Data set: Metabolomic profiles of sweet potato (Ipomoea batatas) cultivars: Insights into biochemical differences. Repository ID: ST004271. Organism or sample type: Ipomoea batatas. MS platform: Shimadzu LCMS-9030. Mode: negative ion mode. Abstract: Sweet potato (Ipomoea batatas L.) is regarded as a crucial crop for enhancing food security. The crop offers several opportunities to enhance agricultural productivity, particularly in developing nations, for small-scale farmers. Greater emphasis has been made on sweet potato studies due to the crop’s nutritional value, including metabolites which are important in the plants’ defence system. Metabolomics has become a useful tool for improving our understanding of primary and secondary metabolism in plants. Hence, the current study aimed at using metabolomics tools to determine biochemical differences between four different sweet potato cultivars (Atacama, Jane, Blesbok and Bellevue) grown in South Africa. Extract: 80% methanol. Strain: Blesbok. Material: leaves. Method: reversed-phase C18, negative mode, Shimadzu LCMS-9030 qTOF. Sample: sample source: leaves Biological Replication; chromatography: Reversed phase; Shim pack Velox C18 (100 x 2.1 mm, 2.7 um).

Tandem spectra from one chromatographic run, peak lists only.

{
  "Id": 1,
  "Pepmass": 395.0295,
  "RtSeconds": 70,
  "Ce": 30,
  "peaks": [[109.0304, 393], [153.0188, 999], [241.0062, 248]]
}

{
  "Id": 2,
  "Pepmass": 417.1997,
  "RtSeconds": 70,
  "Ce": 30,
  "peaks": [[128.0344, 999], [182.1309, 394]]
}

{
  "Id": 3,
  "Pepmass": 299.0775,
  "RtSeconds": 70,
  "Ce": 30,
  "peaks": [[126.9062, 999]]
}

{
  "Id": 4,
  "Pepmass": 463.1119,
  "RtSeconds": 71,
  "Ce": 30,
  "peaks": [[168.0033, 999]]
}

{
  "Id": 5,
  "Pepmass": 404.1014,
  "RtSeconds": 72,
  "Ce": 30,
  "peaks": [[161.0244, 999], [179.0339, 361]]
}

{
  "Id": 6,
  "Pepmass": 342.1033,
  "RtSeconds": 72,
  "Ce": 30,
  "peaks": [[136.0481, 999], [162.0286, 911], [183.4740, 435]]
}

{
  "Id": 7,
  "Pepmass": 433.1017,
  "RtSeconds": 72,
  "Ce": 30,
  "peaks": [[168.0055, 999]]
}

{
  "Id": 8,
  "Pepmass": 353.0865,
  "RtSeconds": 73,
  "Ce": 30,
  "peaks": [[135.0436, 999]]
}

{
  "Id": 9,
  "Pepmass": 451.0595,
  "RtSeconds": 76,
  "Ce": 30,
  "peaks": [[179.0320, 847], [191.0541, 999]]
}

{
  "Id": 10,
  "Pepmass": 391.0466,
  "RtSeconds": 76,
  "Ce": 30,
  "peaks": [[179.0343, 793], [216.9921, 999]]
}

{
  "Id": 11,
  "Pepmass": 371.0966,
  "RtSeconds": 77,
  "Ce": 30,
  "peaks": [[135.0445, 865], [173.0450, 999]]
}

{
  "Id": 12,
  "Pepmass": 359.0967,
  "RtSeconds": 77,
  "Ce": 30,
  "peaks": [[197.0455, 999]]
}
